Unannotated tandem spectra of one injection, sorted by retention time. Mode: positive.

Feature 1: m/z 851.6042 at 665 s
Product m/z & Abund \\
851.604 & 1000 \\
827.737 & 39 \\
736.394 & 44 \\
528.336 & 43 \\
432.782 & 39 \\
355.175 & 42 \\
328.124 & 45 \\
321.151 & 42 \\
267.269 & 42 \\
231.057 & 43 \\
213.089 & 53 \\
201.127 & 51 \\
184.077 & 39 \\
129.103 & 43 \\

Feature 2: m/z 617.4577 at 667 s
Product m/z & Abund \\
617.459 & 1000 \\
558.015 & 23 \\
540.005 & 29 \\
519.993 & 14 \\
477.985 & 63 \\
455.984 & 29 \\
413.970 & 17 \\
393.962 & 16 \\
391.984 & 15 \\
353.952 & 15 \\
329.970 & 13 \\
289.947 & 14 \\
227.991 & 15 \\
103.007 & 14 \\

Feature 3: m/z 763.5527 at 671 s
Product m/z & Abund \\
763.553 & 1000 \\
663.238 & 34 \\
575.533 & 32 \\
461.298 & 28 \\
369.889 & 27 \\
366.144 & 27 \\
324.172 & 28 \\
285.008 & 28 \\
265.181 & 27 \\
199.846 & 31 \\
184.072 & 69 \\
160.145 & 35 \\
158.063 & 28 \\
110.068 & 35 \\

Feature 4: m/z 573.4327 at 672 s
Product m/z & Abund \\
573.432 & 1000 \\
552.596 & 19 \\
448.748 & 21 \\
425.797 & 27 \\
404.967 & 20 \\
401.945 & 21 \\
374.983 & 20 \\
335.124 & 23 \\
260.976 & 25 \\
212.958 & 20 \\
184.026 & 30 \\
170.103 & 22 \\
160.981 & 19 \\
136.976 & 23 \\

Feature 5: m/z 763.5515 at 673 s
Product m/z & Abund \\
763.551 & 1000 \\
761.586 & 14 \\
756.493 & 13 \\
701.918 & 13 \\
681.146 & 13 \\
502.110 & 15 \\
472.141 & 14 \\
260.893 & 14 \\
259.149 & 15 \\
231.096 & 13 \\
206.087 & 13 \\
177.118 & 18 \\
142.106 & 13 \\
126.090 & 12 \\

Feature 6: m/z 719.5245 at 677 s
Product m/z & Abund \\
719.526 & 1000 \\
650.705 & 21 \\
640.165 & 22 \\
614.196 & 21 \\
610.394 & 21 \\
559.095 & 23 \\
519.253 & 45 \\
488.257 & 21 \\
466.384 & 20 \\
456.253 & 23 \\
367.218 & 22 \\
338.930 & 20 \\
166.085 & 21 \\
153.100 & 19 \\

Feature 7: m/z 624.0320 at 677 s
Product m/z & Abund \\
624.032 & 21 \\
622.029 & 1000 \\
558.016 & 52 \\
540.005 & 153 \\
477.988 & 70 \\
475.994 & 31 \\
457.985 & 19 \\
455.986 & 33 \\
415.973 & 25 \\
413.976 & 24 \\
393.970 & 33 \\
351.959 & 23 \\
331.954 & 24 \\
289.942 & 19 \\

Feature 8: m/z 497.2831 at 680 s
Product m/z & Abund \\
497.282 & 1000 \\
442.227 & 64 \\
441.220 & 280 \\
375.050 & 42 \\
369.043 & 46 \\
336.985 & 47 \\
325.006 & 49 \\
314.156 & 42 \\
284.954 & 61 \\
265.956 & 42 \\
258.925 & 42 \\
252.909 & 58 \\
217.891 & 44 \\
189.080 & 42 \\

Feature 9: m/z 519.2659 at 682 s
Product m/z & Abund \\
519.266 & 1000 \\
489.379 & 34 \\
435.126 & 35 \\
395.117 & 54 \\
377.219 & 36 \\
338.363 & 39 \\
307.106 & 34 \\
284.810 & 41 \\
276.915 & 38 \\
257.200 & 33 \\
253.095 & 35 \\
161.038 & 36 \\
139.988 & 34 \\
132.106 & 33 \\

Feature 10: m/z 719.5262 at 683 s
Product m/z & Abund \\
719.527 & 1000 \\
717.572 & 13 \\
710.857 & 11 \\
622.061 & 11 \\
519.265 & 14 \\
514.822 & 12 \\
455.154 & 12 \\
402.080 & 11 \\
364.290 & 12 \\
348.003 & 12 \\
307.998 & 10 \\
281.916 & 11 \\
241.076 & 12 \\
180.121 & 11 \\

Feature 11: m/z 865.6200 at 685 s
Product m/z & Abund \\
865.623 & 1000 \\
861.664 & 29 \\
850.732 & 23 \\
801.904 & 21 \\
697.964 & 22 \\
483.687 & 20 \\
423.822 & 23 \\
422.265 & 21 \\
311.173 & 22 \\
298.184 & 20 \\
258.251 & 22 \\
241.036 & 20 \\
159.097 & 21 \\
95.082 & 20 \\

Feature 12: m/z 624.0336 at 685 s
Product m/z & Abund \\
624.032 & 30 \\
622.029 & 1000 \\
558.017 & 38 \\
540.005 & 141 \\
477.989 & 56 \\
475.991 & 38 \\
455.988 & 29 \\
415.970 & 23 \\
413.975 & 34 \\
393.970 & 29 \\
353.958 & 13 \\
351.957 & 13 \\
331.951 & 18 \\
269.939 & 16 \\

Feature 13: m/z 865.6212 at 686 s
Product m/z & Abund \\
865.620 & 1000 \\
641.579 & 21 \\
587.401 & 17 \\
572.043 & 18 \\
305.946 & 17 \\
259.258 & 17 \\
191.125 & 19 \\
183.148 & 16 \\
173.126 & 17 \\
169.129 & 16 \\
168.063 & 16 \\
167.052 & 20 \\
136.015 & 19 \\
133.087 & 17 \\

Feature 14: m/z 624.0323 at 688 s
Product m/z & Abund \\
624.033 & 20 \\
622.029 & 1000 \\
558.016 & 39 \\
541.011 & 17 \\
540.005 & 135 \\
477.989 & 45 \\
475.992 & 31 \\
455.986 & 24 \\
415.971 & 32 \\
413.975 & 26 \\
393.970 & 21 \\
351.959 & 13 \\
331.954 & 16 \\
329.960 & 12 \\

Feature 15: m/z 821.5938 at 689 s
Product m/z & Abund \\
821.596 & 1000 \\
619.113 & 25 \\
472.923 & 31 \\
415.747 & 25 \\
363.108 & 24 \\
349.210 & 28 \\
337.286 & 32 \\
308.825 & 24 \\
273.108 & 24 \\
265.032 & 23 \\
190.121 & 29 \\
184.072 & 46 \\
157.100 & 24 \\
133.084 & 39 \\

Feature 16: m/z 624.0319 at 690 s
Product m/z & Abund \\
624.032 & 31 \\
622.029 & 1000 \\
558.016 & 57 \\
541.006 & 28 \\
540.005 & 125 \\
477.989 & 64 \\
475.996 & 37 \\
455.987 & 25 \\
415.971 & 29 \\
413.976 & 26 \\
393.970 & 33 \\
351.960 & 17 \\
331.954 & 25 \\
269.936 & 20 \\

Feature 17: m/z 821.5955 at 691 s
Product m/z & Abund \\
821.594 & 1000 \\
820.040 & 16 \\
754.297 & 15 \\
698.673 & 17 \\
439.144 & 14 \\
282.971 & 13 \\
228.135 & 14 \\
184.071 & 56 \\
169.191 & 15 \\
166.064 & 18 \\
147.119 & 14 \\
144.001 & 14 \\
133.091 & 16 \\
110.069 & 14 \\

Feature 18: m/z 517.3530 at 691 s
Product m/z & Abund \\
517.351 & 1000 \\
515.389 & 257 \\
515.341 & 86 \\
400.273 & 122 \\
385.253 & 127 \\
363.165 & 129 \\
343.016 & 117 \\
333.968 & 125 \\
329.079 & 97 \\
300.102 & 82 \\
289.174 & 93 \\
239.136 & 84 \\
121.063 & 105 \\
102.065 & 82 \\

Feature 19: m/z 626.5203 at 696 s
Product m/z & Abund \\
624.032 & 723 \\
623.032 & 1000 \\
622.028 & 108 \\
559.016 & 96 \\
541.008 & 195 \\
540.005 & 89 \\
477.994 & 110 \\
477.010 & 96 \\
415.969 & 101 \\
301.274 & 168 \\
289.949 & 79 \\
286.985 & 72 \\
213.219 & 77 \\
169.194 & 141 \\

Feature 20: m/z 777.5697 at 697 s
Product m/z & Abund \\
777.571 & 1000 \\
775.359 & 15 \\
775.009 & 13 \\
759.576 & 12 \\
759.384 & 12 \\
579.973 & 11 \\
498.089 & 12 \\
478.382 & 12 \\
466.149 & 13 \\
413.259 & 11 \\
343.193 & 12 \\
274.102 & 13 \\
184.071 & 25 \\
133.084 & 14 \\

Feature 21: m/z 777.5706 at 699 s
Product m/z & Abund \\
777.570 & 1000 \\
757.091 & 10 \\
738.728 & 8 \\
710.997 & 8 \\
588.641 & 8 \\
560.079 & 9 \\
541.740 & 8 \\
485.193 & 8 \\
310.978 & 9 \\
250.189 & 8 \\
235.154 & 9 \\
195.087 & 8 \\
185.098 & 10 \\
110.070 & 8 \\

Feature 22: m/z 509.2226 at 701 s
Product m/z & Abund \\
509.222 & 1000 \\
492.766 & 10 \\
420.242 & 10 \\
381.929 & 10 \\
353.181 & 10 \\
268.949 & 9 \\
234.119 & 15 \\
194.918 & 9 \\
190.099 & 12 \\
177.040 & 11 \\
149.040 & 10 \\
147.047 & 13 \\
145.074 & 10 \\
140.997 & 10 \\

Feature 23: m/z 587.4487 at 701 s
Product m/z & Abund \\
587.448 & 1000 \\
558.014 & 27 \\
328.232 & 23 \\
301.145 & 42 \\
300.142 & 208 \\
299.139 & 814 \\
284.109 & 35 \\
271.146 & 32 \\
227.143 & 30 \\
166.090 & 23 \\
164.027 & 25 \\
158.099 & 22 \\
146.999 & 23 \\
124.081 & 22 \\

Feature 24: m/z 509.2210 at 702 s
Product m/z & Abund \\
509.221 & 1000 \\
416.939 & 5 \\
404.148 & 5 \\
358.411 & 8 \\
357.667 & 6 \\
333.783 & 5 \\
306.956 & 6 \\
306.218 & 6 \\
295.082 & 6 \\
255.930 & 8 \\
242.294 & 7 \\
197.046 & 7 \\
191.068 & 9 \\
147.061 & 6 \\

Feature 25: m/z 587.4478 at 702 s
Product m/z & Abund \\
587.449 & 1000 \\
558.012 & 36 \\
549.162 & 19 \\
463.979 & 18 \\
419.227 & 19 \\
352.240 & 18 \\
301.145 & 45 \\
300.143 & 105 \\
299.193 & 18 \\
299.138 & 350 \\
271.142 & 31 \\
215.125 & 19 \\
184.890 & 17 \\
158.093 & 22 \\

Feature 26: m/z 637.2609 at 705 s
Product m/z & Abund \\
637.260 & 278 \\
583.209 & 98 \\
582.205 & 281 \\
581.203 & 1000 \\
526.147 & 96 \\
525.144 & 260 \\
469.084 & 70 \\
394.065 & 72 \\
393.059 & 259 \\
338.007 & 68 \\
337.000 & 308 \\
295.090 & 34 \\
239.029 & 49 \\
147.106 & 65 \\

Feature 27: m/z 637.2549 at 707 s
Product m/z & Abund \\
637.254 & 340 \\
583.203 & 76 \\
582.199 & 354 \\
581.196 & 1000 \\
526.140 & 127 \\
525.139 & 483 \\
469.080 & 111 \\
394.059 & 84 \\
393.055 & 508 \\
336.997 & 469 \\
260.972 & 36 \\
239.027 & 84 \\
189.149 & 43 \\
147.105 & 101 \\

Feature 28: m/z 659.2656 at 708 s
Product m/z & Abund \\
659.266 & 1000 \\
578.687 & 132 \\
578.008 & 151 \\
459.021 & 120 \\
436.072 & 145 \\
333.171 & 138 \\
326.159 & 120 \\
310.226 & 124 \\
303.132 & 141 \\
264.953 & 130 \\
210.944 & 120 \\
154.002 & 126 \\
147.110 & 141 \\
117.056 & 153 \\

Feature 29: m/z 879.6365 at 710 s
Product m/z & Abund \\
879.637 & 1000 \\
878.038 & 16 \\
626.638 & 15 \\
606.036 & 15 \\
410.752 & 15 \\
407.262 & 17 \\
372.221 & 15 \\
257.257 & 33 \\
200.105 & 14 \\
191.117 & 15 \\
184.066 & 22 \\
133.091 & 15 \\
120.079 & 18 \\
110.072 & 15 \\

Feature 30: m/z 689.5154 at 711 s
Product m/z & Abund \\
689.515 & 1000 \\
674.573 & 19 \\
561.371 & 19 \\
543.577 & 21 \\
447.293 & 38 \\
389.244 & 22 \\
350.158 & 19 \\
268.053 & 20 \\
250.849 & 19 \\
190.124 & 21 \\
179.934 & 21 \\
157.121 & 30 \\
157.100 & 21 \\
107.085 & 21 \\

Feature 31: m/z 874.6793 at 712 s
Product m/z & Abund \\
874.682 & 458 \\
858.638 & 570 \\
603.182 & 451 \\
373.234 & 493 \\
332.923 & 437 \\
301.270 & 521 \\
257.242 & 747 \\
221.136 & 880 \\
213.221 & 704 \\
187.102 & 507 \\
177.112 & 761 \\
169.196 & 437 \\
151.092 & 479 \\
133.084 & 1000 \\

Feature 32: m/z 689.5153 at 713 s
Product m/z & Abund \\
689.516 & 1000 \\
687.453 & 11 \\
679.459 & 26 \\
672.208 & 11 \\
564.384 & 15 \\
505.336 & 11 \\
450.906 & 11 \\
448.298 & 17 \\
447.291 & 28 \\
313.209 & 18 \\
256.968 & 16 \\
186.124 & 12 \\
175.133 & 14 \\
117.090 & 12 \\

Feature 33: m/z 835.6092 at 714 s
Product m/z & Abund \\
835.609 & 1000 \\
803.221 & 36 \\
670.094 & 32 \\
544.128 & 39 \\
536.643 & 31 \\
423.319 & 31 \\
357.182 & 37 \\
312.156 & 33 \\
236.237 & 52 \\
214.222 & 31 \\
185.119 & 34 \\
185.082 & 46 \\
184.073 & 41 \\
163.020 & 33 \\

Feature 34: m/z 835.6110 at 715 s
Product m/z & Abund \\
835.609 & 1000 \\
779.418 & 17 \\
632.739 & 19 \\
610.090 & 17 \\
493.931 & 19 \\
481.787 & 18 \\
342.214 & 17 \\
302.293 & 17 \\
227.211 & 17 \\
184.074 & 23 \\
164.923 & 18 \\
162.044 & 20 \\
127.146 & 19 \\
113.132 & 18 \\

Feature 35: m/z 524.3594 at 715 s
Product m/z & Abund \\
524.359 & 1000 \\
522.585 & 77 \\
433.228 & 87 \\
405.239 & 77 \\
393.202 & 78 \\
385.255 & 84 \\
377.213 & 126 \\
376.200 & 79 \\
366.045 & 74 \\
349.182 & 86 \\
333.188 & 162 \\
233.061 & 76 \\
184.069 & 121 \\
90.973 & 74 \\

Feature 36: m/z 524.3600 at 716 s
Product m/z & Abund \\
524.362 & 1000 \\
518.731 & 122 \\
502.766 & 97 \\
404.911 & 103 \\
398.755 & 103 \\
341.310 & 102 \\
333.189 & 100 \\
331.224 & 130 \\
309.007 & 95 \\
281.202 & 97 \\
270.159 & 119 \\
199.094 & 98 \\
166.125 & 98 \\
144.075 & 98 \\

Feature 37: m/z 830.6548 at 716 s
Product m/z & Abund \\
830.648 & 456 \\
447.359 & 412 \\
301.270 & 520 \\
279.174 & 524 \\
258.249 & 951 \\
257.244 & 882 \\
233.173 & 431 \\
221.135 & 1000 \\
184.072 & 745 \\
177.109 & 784 \\
169.192 & 789 \\
131.105 & 490 \\
117.090 & 642 \\
113.132 & 657 \\

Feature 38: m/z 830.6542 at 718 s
Product m/z & Abund \\
830.652 & 308 \\
407.332 & 369 \\
301.272 & 529 \\
257.245 & 1000 \\
221.140 & 501 \\
214.227 & 320 \\
213.220 & 625 \\
185.071 & 363 \\
184.074 & 402 \\
177.116 & 568 \\
169.218 & 326 \\
169.192 & 511 \\
133.083 & 251 \\
117.089 & 245 \\

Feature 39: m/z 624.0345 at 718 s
Product m/z & Abund \\
624.031 & 29 \\
622.029 & 1000 \\
558.014 & 56 \\
541.010 & 16 \\
540.005 & 134 \\
477.988 & 58 \\
475.991 & 30 \\
457.982 & 11 \\
455.986 & 24 \\
415.972 & 18 \\
413.976 & 27 \\
393.970 & 38 \\
351.961 & 16 \\
331.953 & 25 \\

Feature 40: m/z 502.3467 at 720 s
Product m/z & Abund \\
502.346 & 1000 \\
500.396 & 261 \\
499.837 & 105 \\
499.397 & 412 \\
385.243 & 107 \\
348.163 & 107 \\
333.189 & 214 \\
289.178 & 107 \\
273.160 & 144 \\
247.973 & 114 \\
227.061 & 121 \\
208.962 & 109 \\
184.115 & 126 \\
177.111 & 114 \\

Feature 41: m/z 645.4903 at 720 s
Product m/z & Abund \\
645.489 & 1000 \\
603.895 & 35 \\
550.704 & 36 \\
439.299 & 49 \\
424.682 & 30 \\
364.290 & 32 \\
329.194 & 32 \\
290.118 & 32 \\
289.154 & 33 \\
271.206 & 33 \\
254.962 & 30 \\
203.907 & 33 \\
166.092 & 35 \\
118.925 & 31 \\

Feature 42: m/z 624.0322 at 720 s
Product m/z & Abund \\
624.034 & 20 \\
622.029 & 1000 \\
558.018 & 48 \\
541.007 & 21 \\
540.004 & 125 \\
477.988 & 51 \\
475.991 & 24 \\
455.986 & 25 \\
415.972 & 21 \\
413.976 & 18 \\
393.969 & 33 \\
351.961 & 13 \\
331.953 & 11 \\
289.943 & 16 \\

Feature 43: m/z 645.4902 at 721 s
Product m/z & Abund \\
645.489 & 1000 \\
553.254 & 17 \\
540.291 & 19 \\
439.344 & 16 \\
407.246 & 16 \\
404.184 & 16 \\
262.865 & 16 \\
248.149 & 16 \\
236.945 & 23 \\
213.934 & 21 \\
199.088 & 17 \\
169.999 & 16 \\
129.965 & 16 \\
115.968 & 17 \\

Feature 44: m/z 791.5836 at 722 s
Product m/z & Abund \\
791.584 & 1000 \\
607.557 & 34 \\
606.557 & 65 \\
605.548 & 70 \\
394.863 & 25 \\
354.304 & 25 \\
342.303 & 33 \\
268.281 & 25 \\
265.253 & 32 \\
195.001 & 26 \\
184.072 & 68 \\
173.025 & 26 \\
109.102 & 25 \\
106.055 & 25 \\

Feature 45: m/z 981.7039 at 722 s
Product m/z & Abund \\
981.701 & 1000 \\
972.947 & 57 \\
689.895 & 52 \\
668.989 & 52 \\
550.690 & 57 \\
535.423 & 53 \\
303.940 & 48 \\
301.260 & 51 \\
203.028 & 47 \\
184.882 & 47 \\
177.108 & 67 \\
169.196 & 51 \\
142.942 & 49 \\
137.078 & 48 \\

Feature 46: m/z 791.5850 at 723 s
Product m/z & Abund \\
791.584 & 1000 \\
789.344 & 12 \\
779.080 & 12 \\
758.035 & 12 \\
606.551 & 53 \\
605.549 & 60 \\
344.955 & 12 \\
340.284 & 13 \\
284.823 & 12 \\
283.266 & 12 \\
259.284 & 13 \\
217.097 & 12 \\
173.141 & 12 \\
95.086 & 14 \\

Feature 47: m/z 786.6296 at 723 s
Product m/z & Abund \\
786.634 & 539 \\
605.551 & 652 \\
603.529 & 490 \\
577.213 & 328 \\
480.300 & 387 \\
423.156 & 333 \\
404.344 & 431 \\
345.295 & 397 \\
258.973 & 368 \\
257.248 & 686 \\
213.221 & 554 \\
184.071 & 1000 \\
177.112 & 534 \\
170.199 & 534 \\

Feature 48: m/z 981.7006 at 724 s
Product m/z & Abund \\
981.701 & 1000 \\
795.656 & 65 \\
729.898 & 50 \\
674.506 & 56 \\
658.741 & 53 \\
644.765 & 49 \\
630.451 & 73 \\
599.706 & 54 \\
501.336 & 53 \\
470.044 & 60 \\
362.347 & 65 \\
340.289 & 50 \\
285.095 & 50 \\
190.903 & 61 \\

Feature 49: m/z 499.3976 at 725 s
Product m/z & Abund \\
499.395 & 1000 \\
404.712 & 39 \\
377.214 & 34 \\
332.184 & 36 \\
314.196 & 33 \\
273.167 & 50 \\
229.889 & 34 \\
192.811 & 44 \\
189.051 & 36 \\
170.993 & 33 \\
139.925 & 36 \\
135.119 & 36 \\
133.107 & 34 \\
117.092 & 33 \\

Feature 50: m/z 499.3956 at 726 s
Product m/z & Abund \\
499.396 & 1000 \\
471.187 & 24 \\
428.850 & 25 \\
385.171 & 19 \\
334.208 & 20 \\
317.131 & 23 \\
264.000 & 18 \\
230.939 & 19 \\
224.925 & 19 \\
215.122 & 19 \\
203.964 & 18 \\
184.886 & 27 \\
179.018 & 18 \\
173.008 & 21 \\

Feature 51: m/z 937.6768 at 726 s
Product m/z & Abund \\
937.677 & 1000 \\
576.945 & 31 \\
564.669 & 28 \\
402.862 & 35 \\
372.435 & 28 \\
346.308 & 28 \\
313.154 & 27 \\
292.224 & 31 \\
258.251 & 34 \\
228.928 & 33 \\
179.021 & 28 \\
161.122 & 38 \\
117.090 & 28 \\
61.050 & 28 \\

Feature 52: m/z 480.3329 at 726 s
Product m/z & Abund \\
480.336 & 1000 \\
447.295 & 148 \\
385.255 & 144 \\
350.158 & 136 \\
338.791 & 118 \\
318.985 & 124 \\
303.144 & 170 \\
273.167 & 132 \\
242.842 & 144 \\
212.045 & 118 \\
202.904 & 120 \\
201.045 & 114 \\
193.129 & 112 \\
133.084 & 130 \\

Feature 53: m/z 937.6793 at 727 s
Product m/z & Abund \\
937.679 & 1000 \\
783.430 & 20 \\
524.660 & 21 \\
520.262 & 22 \\
506.360 & 23 \\
505.117 & 20 \\
490.869 & 19 \\
355.984 & 19 \\
270.055 & 19 \\
248.114 & 23 \\
213.210 & 20 \\
167.178 & 25 \\
133.084 & 20 \\
131.106 & 20 \\

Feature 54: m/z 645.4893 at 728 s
Product m/z & Abund \\
645.489 & 1000 \\
617.457 & 61 \\
505.269 & 48 \\
492.064 & 49 \\
362.736 & 51 \\
304.259 & 53 \\
255.895 & 53 \\
213.935 & 85 \\
199.029 & 49 \\
183.040 & 49 \\
155.094 & 50 \\
148.116 & 56 \\
133.977 & 60 \\
127.988 & 50 \\

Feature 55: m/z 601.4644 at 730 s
Product m/z & Abund \\
601.463 & 1000 \\
599.566 & 48 \\
598.560 & 79 \\
561.448 & 56 \\
461.196 & 45 \\
455.234 & 45 \\
437.933 & 48 \\
354.983 & 49 \\
323.159 & 49 \\
317.208 & 48 \\
305.244 & 54 \\
251.132 & 66 \\
238.122 & 49 \\
109.065 & 46 \\

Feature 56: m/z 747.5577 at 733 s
Product m/z & Abund \\
747.557 & 1000 \\
721.971 & 9 \\
597.046 & 10 \\
504.697 & 10 \\
481.308 & 15 \\
371.983 & 10 \\
351.841 & 10 \\
351.248 & 10 \\
329.246 & 16 \\
295.150 & 10 \\
184.075 & 14 \\
171.807 & 11 \\
128.152 & 10 \\
71.910 & 9 \\

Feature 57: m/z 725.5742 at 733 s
Product m/z & Abund \\
563.375 & 558 \\
545.364 & 379 \\
389.249 & 495 \\
353.173 & 374 \\
301.272 & 1000 \\
257.248 & 602 \\
214.226 & 379 \\
213.219 & 471 \\
186.119 & 393 \\
184.071 & 811 \\
175.131 & 787 \\
169.193 & 782 \\
135.099 & 437 \\
133.086 & 505 \\

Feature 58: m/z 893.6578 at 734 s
Product m/z & Abund \\
893.659 & 1000 \\
684.345 & 14 \\
445.179 & 14 \\
430.411 & 15 \\
413.172 & 15 \\
386.857 & 13 \\
329.326 & 13 \\
303.090 & 13 \\
302.274 & 21 \\
285.813 & 14 \\
257.243 & 13 \\
221.139 & 14 \\
118.093 & 14 \\
99.046 & 13 \\

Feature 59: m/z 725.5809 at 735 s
Product m/z & Abund \\
678.482 & 761 \\
649.488 & 773 \\
547.265 & 1000 \\
505.336 & 955 \\
474.090 & 898 \\
396.131 & 750 \\
307.090 & 773 \\
233.179 & 795 \\
191.993 & 886 \\
186.126 & 864 \\
184.076 & 830 \\
178.055 & 886 \\
169.194 & 955 \\
129.010 & 773 \\

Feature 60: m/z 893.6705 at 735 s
Product m/z & Abund \\
893.669 & 1000 \\
889.703 & 17 \\
854.520 & 16 \\
783.402 & 18 \\
747.335 & 16 \\
490.999 & 16 \\
404.116 & 15 \\
386.776 & 15 \\
359.134 & 16 \\
307.153 & 16 \\
224.888 & 16 \\
222.148 & 16 \\
196.214 & 17 \\
176.137 & 17 \\

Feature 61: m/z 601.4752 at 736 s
Product m/z & Abund \\
601.475 & 1000 \\
585.622 & 27 \\
559.060 & 28 \\
526.370 & 27 \\
464.215 & 28 \\
434.111 & 26 \\
347.251 & 27 \\
327.947 & 29 \\
294.225 & 29 \\
289.194 & 30 \\
214.040 & 44 \\
182.883 & 28 \\
177.094 & 31 \\
136.923 & 30 \\

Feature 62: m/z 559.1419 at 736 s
Product m/z & Abund \\
559.142 & 307 \\
557.550 & 58 \\
557.449 & 1000 \\
555.582 & 60 \\
403.768 & 55 \\
401.981 & 56 \\
365.061 & 58 \\
357.073 & 106 \\
322.980 & 57 \\
229.038 & 56 \\
185.140 & 60 \\
167.009 & 71 \\
163.153 & 56 \\
147.122 & 56 \\

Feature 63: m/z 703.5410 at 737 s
Product m/z & Abund \\
703.539 & 1000 \\
695.428 & 25 \\
443.146 & 22 \\
438.309 & 23 \\
333.065 & 23 \\
277.859 & 23 \\
258.149 & 23 \\
226.071 & 22 \\
206.996 & 22 \\
184.075 & 39 \\
173.081 & 26 \\
135.109 & 23 \\
108.085 & 23 \\
62.015 & 24 \\

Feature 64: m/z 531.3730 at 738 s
Product m/z & Abund \\
531.375 & 1000 \\
508.242 & 66 \\
391.235 & 67 \\
389.263 & 86 \\
371.172 & 61 \\
360.338 & 83 \\
333.193 & 122 \\
289.160 & 71 \\
249.121 & 67 \\
196.104 & 60 \\
195.102 & 201 \\
186.086 & 61 \\
184.077 & 62 \\
162.986 & 59 \\

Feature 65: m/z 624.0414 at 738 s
Product m/z & Abund \\
624.042 & 29 \\
622.037 & 1000 \\
558.022 & 44 \\
541.016 & 16 \\
540.012 & 134 \\
477.996 & 48 \\
476.000 & 23 \\
455.992 & 32 \\
415.978 & 20 \\
413.981 & 19 \\
393.973 & 29 \\
331.957 & 17 \\
311.951 & 12 \\
289.948 & 16 \\

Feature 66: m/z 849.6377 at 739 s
Product m/z & Abund \\
849.639 & 1000 \\
846.706 & 16 \\
787.643 & 19 \\
783.498 & 15 \\
758.102 & 15 \\
477.789 & 15 \\
477.759 & 14 \\
229.913 & 14 \\
213.221 & 15 \\
184.082 & 23 \\
171.066 & 13 \\
170.212 & 16 \\
164.918 & 15 \\
118.094 & 14 \\

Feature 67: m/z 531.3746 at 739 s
Product m/z & Abund \\
531.376 & 1000 \\
425.734 & 190 \\
422.394 & 180 \\
371.253 & 209 \\
360.327 & 249 \\
289.203 & 180 \\
289.167 & 281 \\
254.144 & 177 \\
195.101 & 971 \\
180.075 & 161 \\
172.906 & 188 \\
166.093 & 161 \\
125.134 & 177 \\
119.098 & 223 \\

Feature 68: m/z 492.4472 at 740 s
Product m/z & Abund \\
474.430 & 209 \\
387.678 & 113 \\
359.294 & 114 \\
317.249 & 106 \\
246.081 & 109 \\
189.013 & 104 \\
173.138 & 108 \\
172.134 & 748 \\
172.094 & 111 \\
155.126 & 172 \\
154.124 & 1000 \\
149.025 & 106 \\
119.083 & 145 \\
109.101 & 135 \\

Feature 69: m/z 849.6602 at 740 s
Product m/z & Abund \\
849.661 & 1000 \\
735.610 & 11 \\
696.806 & 11 \\
694.389 & 11 \\
680.826 & 12 \\
571.349 & 11 \\
385.764 & 12 \\
358.083 & 11 \\
351.237 & 12 \\
349.277 & 11 \\
262.859 & 11 \\
258.258 & 14 \\
236.167 & 12 \\
164.924 & 20 \\

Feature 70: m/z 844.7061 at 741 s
Product m/z & Abund \\
844.709 & 249 \\
357.091 & 175 \\
342.261 & 155 \\
301.282 & 218 \\
285.318 & 182 \\
257.254 & 1000 \\
241.266 & 168 \\
235.160 & 273 \\
220.183 & 193 \\
184.084 & 173 \\
177.118 & 296 \\
173.128 & 148 \\
133.086 & 146 \\
118.093 & 150 \\

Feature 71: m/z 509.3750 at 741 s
Product m/z & Abund \\
509.372 & 1000 \\
507.437 & 104 \\
505.358 & 138 \\
449.377 & 90 \\
399.275 & 90 \\
377.230 & 96 \\
360.744 & 98 \\
303.177 & 92 \\
289.178 & 147 \\
267.937 & 89 \\
203.065 & 96 \\
169.208 & 87 \\
157.104 & 130 \\
142.943 & 172 \\

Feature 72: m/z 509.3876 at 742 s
Product m/z & Abund \\
509.388 & 1000 \\
507.366 & 112 \\
457.345 & 90 \\
385.278 & 63 \\
365.126 & 63 \\
289.182 & 106 \\
277.006 & 65 \\
265.190 & 78 \\
235.129 & 76 \\
157.078 & 60 \\
142.970 & 60 \\
142.945 & 224 \\
133.094 & 73 \\
124.089 & 71 \\

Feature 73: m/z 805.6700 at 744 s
Product m/z & Abund \\
805.674 & 1000 \\
669.965 & 35 \\
593.958 & 38 \\
581.663 & 32 \\
436.859 & 36 \\
418.830 & 40 \\
382.239 & 34 \\
284.846 & 46 \\
278.710 & 32 \\
203.200 & 34 \\
201.182 & 38 \\
184.088 & 104 \\
174.179 & 39 \\
103.047 & 32 \\

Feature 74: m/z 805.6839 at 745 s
Product m/z & Abund \\
805.684 & 1000 \\
695.549 & 25 \\
451.553 & 27 \\
438.870 & 25 \\
417.778 & 23 \\
369.832 & 20 \\
344.275 & 22 \\
191.149 & 21 \\
185.096 & 24 \\
184.131 & 25 \\
184.089 & 73 \\
176.080 & 23 \\
164.938 & 25 \\
109.852 & 28 \\

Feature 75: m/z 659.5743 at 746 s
Product m/z & Abund \\
659.575 & 1000 \\
654.932 & 30 \\
619.430 & 33 \\
352.325 & 30 \\
327.082 & 32 \\
325.757 & 31 \\
321.281 & 31 \\
280.142 & 33 \\
255.112 & 30 \\
249.153 & 31 \\
184.904 & 31 \\
167.064 & 33 \\
124.094 & 44 \\
101.070 & 33 \\

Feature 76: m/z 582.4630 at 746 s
Product m/z & Abund \\
582.464 & 1000 \\
498.721 & 143 \\
473.210 & 124 \\
377.252 & 147 \\
333.224 & 132 \\
313.219 & 147 \\
301.171 & 254 \\
249.015 & 122 \\
231.192 & 128 \\
229.949 & 136 \\
213.062 & 128 \\
197.248 & 124 \\
97.069 & 136 \\
75.965 & 162 \\

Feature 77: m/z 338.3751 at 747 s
Product m/z & Abund \\
338.376 & 689 \\
321.345 & 331 \\
296.361 & 354 \\
184.186 & 396 \\
163.164 & 494 \\
149.148 & 709 \\
135.130 & 1000 \\
121.112 & 665 \\
111.090 & 441 \\
109.111 & 646 \\
107.095 & 422 \\
100.084 & 350 \\
97.109 & 360 \\
95.094 & 427 \\

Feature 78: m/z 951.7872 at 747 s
Product m/z & Abund \\
951.786 & 1000 \\
931.753 & 21 \\
884.126 & 21 \\
692.576 & 21 \\
620.401 & 21 \\
575.518 & 23 \\
448.363 & 23 \\
392.378 & 22 \\
380.359 & 22 \\
361.358 & 21 \\
245.067 & 22 \\
233.139 & 21 \\
214.249 & 25 \\
135.114 & 21 \\

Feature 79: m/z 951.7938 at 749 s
Product m/z & Abund \\
951.794 & 1000 \\
824.470 & 27 \\
712.740 & 26 \\
688.574 & 26 \\
663.625 & 29 \\
633.535 & 30 \\
434.094 & 29 \\
388.307 & 26 \\
330.272 & 29 \\
301.209 & 28 \\
291.247 & 27 \\
261.176 & 29 \\
259.285 & 34 \\
125.143 & 37 \\

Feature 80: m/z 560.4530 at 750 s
Product m/z & Abund \\
560.455 & 1000 \\
558.510 & 152 \\
557.502 & 250 \\
553.007 & 78 \\
552.381 & 81 \\
528.527 & 73 \\
425.787 & 73 \\
389.309 & 84 \\
334.175 & 74 \\
333.235 & 95 \\
298.982 & 81 \\
282.160 & 76 \\
261.162 & 77 \\
256.314 & 83 \\

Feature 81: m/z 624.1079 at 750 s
Product m/z & Abund \\
624.107 & 30 \\
622.103 & 1000 \\
558.081 & 44 \\
541.071 & 25 \\
540.070 & 143 \\
478.046 & 46 \\
476.050 & 31 \\
458.039 & 16 \\
456.043 & 21 \\
416.019 & 22 \\
414.025 & 25 \\
394.017 & 40 \\
374.008 & 13 \\
331.993 & 28 \\

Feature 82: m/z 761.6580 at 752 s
Product m/z & Abund \\
761.658 & 1000 \\
758.095 & 37 \\
757.576 & 31 \\
746.800 & 23 \\
728.004 & 30 \\
649.596 & 27 \\
450.733 & 24 \\
313.210 & 25 \\
274.276 & 26 \\
253.136 & 27 \\
185.999 & 25 \\
184.092 & 62 \\
151.160 & 25 \\
123.133 & 24 \\

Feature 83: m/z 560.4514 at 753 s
Product m/z & Abund \\
560.448 & 1000 \\
529.008 & 129 \\
498.259 & 106 \\
443.470 & 108 \\
390.299 & 115 \\
387.911 & 111 \\
384.914 & 110 \\
333.221 & 157 \\
291.228 & 113 \\
213.243 & 143 \\
186.042 & 104 \\
168.149 & 111 \\
145.086 & 108 \\
123.062 & 111 \\

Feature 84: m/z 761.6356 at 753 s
Product m/z & Abund \\
761.636 & 1000 \\
758.587 & 21 \\
513.756 & 21 \\
437.945 & 18 \\
437.105 & 19 \\
349.269 & 18 \\
346.118 & 17 \\
337.040 & 21 \\
324.062 & 17 \\
232.168 & 23 \\
184.905 & 19 \\
184.090 & 117 \\
175.150 & 20 \\
125.012 & 19 \\

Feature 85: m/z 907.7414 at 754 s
Product m/z & Abund \\
907.742 & 1000 \\
742.114 & 22 \\
728.504 & 20 \\
591.383 & 17 \\
559.020 & 16 \\
419.413 & 17 \\
377.301 & 19 \\
236.180 & 19 \\
228.187 & 18 \\
213.237 & 23 \\
199.197 & 17 \\
185.907 & 17 \\
175.141 & 18 \\
169.205 & 35 \\

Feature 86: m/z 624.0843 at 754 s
Product m/z & Abund \\
624.084 & 26 \\
622.081 & 1000 \\
558.062 & 43 \\
540.049 & 134 \\
478.029 & 44 \\
476.032 & 24 \\
458.020 & 14 \\
456.024 & 30 \\
416.006 & 24 \\
414.009 & 17 \\
394.005 & 41 \\
351.988 & 19 \\
331.982 & 16 \\
287.970 & 12 \\

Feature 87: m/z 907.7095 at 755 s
Product m/z & Abund \\
907.711 & 1000 \\
902.976 & 20 \\
838.793 & 18 \\
817.684 & 20 \\
705.390 & 18 \\
659.880 & 18 \\
547.675 & 20 \\
444.141 & 23 \\
351.276 & 18 \\
311.314 & 19 \\
301.157 & 18 \\
257.257 & 20 \\
177.120 & 20 \\
168.069 & 20 \\

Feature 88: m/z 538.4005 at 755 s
Product m/z & Abund \\
538.402 & 1000 \\
529.184 & 80 \\
506.365 & 81 \\
447.319 & 74 \\
399.286 & 105 \\
395.103 & 76 \\
390.702 & 84 \\
346.209 & 76 \\
345.208 & 78 \\
334.206 & 76 \\
305.197 & 74 \\
285.824 & 77 \\
243.058 & 78 \\
133.093 & 78 \\

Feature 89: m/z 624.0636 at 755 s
Product m/z & Abund \\
624.060 & 28 \\
622.059 & 1000 \\
558.043 & 42 \\
541.031 & 24 \\
540.031 & 132 \\
478.012 & 44 \\
476.015 & 31 \\
458.005 & 13 \\
456.010 & 27 \\
415.993 & 15 \\
413.998 & 24 \\
393.989 & 33 \\
353.970 & 13 \\
331.968 & 22 \\

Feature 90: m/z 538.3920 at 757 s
Product m/z & Abund \\
538.389 & 1000 \\
536.625 & 147 \\
505.342 & 99 \\
377.281 & 77 \\
377.233 & 77 \\
356.078 & 79 \\
325.736 & 91 \\
286.223 & 79 \\
221.200 & 81 \\
199.063 & 73 \\
194.199 & 91 \\
184.995 & 104 \\
104.072 & 82 \\
71.087 & 90 \\

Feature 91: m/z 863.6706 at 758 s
Product m/z & Abund \\
863.669 & 1000 \\
859.725 & 44 \\
708.953 & 34 \\
675.644 & 44 \\
666.519 & 36 \\
556.808 & 34 \\
552.132 & 44 \\
450.913 & 35 \\
414.072 & 36 \\
337.940 & 39 \\
284.820 & 59 \\
268.026 & 37 \\
177.108 & 33 \\
164.108 & 36 \\

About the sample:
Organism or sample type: Homo sapiens
Instrument: maXis
Material: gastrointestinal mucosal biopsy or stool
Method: aqueous extract, maXis
Data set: Human dataset
Keywords: Human, Gastrointestinal tract
Accession: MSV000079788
